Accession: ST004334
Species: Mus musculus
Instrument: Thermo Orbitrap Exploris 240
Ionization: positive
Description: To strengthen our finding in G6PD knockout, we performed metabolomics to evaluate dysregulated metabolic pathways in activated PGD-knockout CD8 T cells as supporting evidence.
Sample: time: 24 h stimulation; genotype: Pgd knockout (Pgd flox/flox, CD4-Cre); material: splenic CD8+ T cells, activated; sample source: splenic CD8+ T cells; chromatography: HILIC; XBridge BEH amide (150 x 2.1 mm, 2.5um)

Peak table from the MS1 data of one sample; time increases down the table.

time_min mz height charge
4.45 551.061 3.8e4 -
4.45 724.013 3.7e4 -
4.47 201.159 5.0e4 -
4.47 153.138 3.8e4 -
4.49 152.071 5.3e5 -
4.49 182.165 1.5e5 1
4.49 240.180 1.4e5 -
4.49 284.206 8.3e4 -
4.49 741.098 6.1e4 -
4.49 159.149 6.0e4 -
4.49 811.668 5.3e4 1
4.49 739.101 5.0e4 -
4.49 239.140 4.0e4 -
4.49 733.996 3.4e4 -
4.51 743.095 5.3e4 -
4.51 227.660 3.7e4 -
4.51 143.118 3.6e4 -
4.51 196.154 3.4e4 -
4.53 195.126 7.2e4 -
4.55 388.254 3.9e5 1
4.57 250.093 8.0e4 1
4.57 309.117 4.7e4 -
4.62 432.280 2.2e5 1
4.64 158.137 1.2e5 -
4.73 211.107 2.6e5 -
4.73 202.173 4.3e4 1
4.78 476.306 1.3e5 1
4.78 127.050 8.5e4 -
4.78 272.185 6.3e4 1
4.87 267.145 3.2e5 1
4.90 188.128 4.0e5 -
4.90 243.097 3.7e4 -
4.92 520.332 7.7e4 1
5.00 144.982 4.5e5 -
5.07 564.358 5.1e4 1
5.12 144.982 4.7e5 -
5.19 178.159 7.1e5 -
5.33 713.049 6.4e4 -
5.33 711.051 4.9e4 -
5.46 170.077 4.5e4 -
5.52 179.040 4.1e5 -
5.52 153.074 5.7e4 -
5.55 711.054 6.2e4 -
5.55 717.044 5.3e4 -
5.57 139.123 7.2e5 -
5.59 701.560 1.1e5 -
5.61 704.579 2.0e5 1
5.63 136.112 4.8e5 -
5.63 242.284 6.8e4 1
5.65 170.087 4.2e4 -
5.67 210.196 5.9e5 1
5.67 703.576 4.6e5 -
5.67 185.165 3.8e5 -
5.67 183.149 1.8e5 1
5.67 125.107 1.3e5 -
5.67 140.126 1.2e5 -
5.67 196.180 1.1e5 -
5.67 167.154 8.7e4 -
5.67 153.138 4.9e4 -
5.67 141.138 3.5e4 -
5.69 137.046 5.5e4 -
5.69 702.564 5.1e4 -
5.74 121.072 3.8e4 -
5.74 713.107 3.7e4 -
5.76 179.041 6.0e5 -
5.76 251.077 1.1e5 -
5.76 170.085 5.8e4 -
5.78 134.060 4.1e4 -
5.80 713.034 6.2e4 -
5.84 179.041 6.6e5 -
5.84 177.043 6.5e5 -
5.84 170.086 5.1e4 -
5.88 130.159 5.9e5 -
5.97 178.159 7.2e5 -
5.97 130.159 6.5e5 -
5.97 136.112 4.7e5 -
5.97 717.044 6.3e4 -
5.97 675.545 3.4e4 1
5.99 208.154 6.4e4 -
6.01 177.043 6.6e5 -
6.01 139.123 6.4e5 -
6.05 715.031 6.7e4 -
6.05 711.038 6.0e4 -
6.11 709.058 6.0e4 -
6.13 181.108 4.3e4 -
6.24 139.098 4.1e4 -
6.32 136.112 5.2e5 -
6.38 130.159 6.7e5 -
6.42 127.123 3.4e4 -
6.46 123.100 2.1e5 -
6.62 136.112 5.3e5 -
6.68 175.086 7.5e4 -
6.68 186.185 5.8e4 -
6.72 170.154 4.7e4 -
6.76 782.570 5.4e4 1
6.77 123.092 1.1e5 -
6.77 225.034 5.8e4 -
6.77 810.602 4.9e4 1
6.77 260.071 3.9e4 -
6.79 760.585 8.4e4 1
